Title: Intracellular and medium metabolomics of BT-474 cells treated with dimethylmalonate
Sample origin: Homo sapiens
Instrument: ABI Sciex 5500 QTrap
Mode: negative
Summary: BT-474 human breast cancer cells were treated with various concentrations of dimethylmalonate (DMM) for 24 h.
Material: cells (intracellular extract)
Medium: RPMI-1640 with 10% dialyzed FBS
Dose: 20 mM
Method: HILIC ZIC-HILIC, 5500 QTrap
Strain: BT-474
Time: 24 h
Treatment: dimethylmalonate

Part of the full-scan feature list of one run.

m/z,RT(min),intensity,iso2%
408.011,6.63,2.0e3,-
115.004,6.65,7.8e5,-
71.014,6.70,1.2e5,-
87.009,6.70,1.6e4,-
78.960,6.76,4.2e3,-
74.007,6.76,1.7e3,-
73.033,6.91,5.5e6,-
99.009,6.91,7.5e5,-
71.014,7.01,2.2e4,-
408.011,7.05,9.2e2,-
115.004,7.15,1.2e4,-
78.960,7.18,2.7e3,-
115.004,7.20,1.7e4,-
120.012,7.22,1.1e6,-
74.007,7.22,3.2e5,-
79.957,7.22,1.9e4,-
78.960,7.24,4.6e3,-
78.960,7.31,3.6e3,-
408.011,7.33,1.3e3,-
115.004,7.49,5.0e5,-
71.014,7.49,1.8e5,-
71.014,7.49,7.2e4,-
408.011,7.56,1.4e3,-
78.960,7.58,3.2e3,-
408.011,7.62,2.0e3,-
78.960,7.79,1.0e3,-
408.011,7.92,4.9e3,-
408.011,7.98,8.5e3,-
426.020,8.00,3.6e3,-
408.011,8.02,5.0e3,-
78.960,8.25,2.8e3,-
78.960,8.28,2.6e3,-
71.014,8.32,4.6e4,-
408.011,8.40,1.1e3,-
173.009,8.77,2.6e5,-
111.009,8.80,3.3e6,-
74.007,8.82,8.1e2,-
78.960,8.87,1.2e3,-
120.012,8.97,2.9e3,-
74.007,9.04,7.2e2,-
78.960,9.42,1.1e3,-
78.960,9.71,7.7e2,-
131.083,12.79,8.2e6,-
156.078,12.79,7.1e5,-
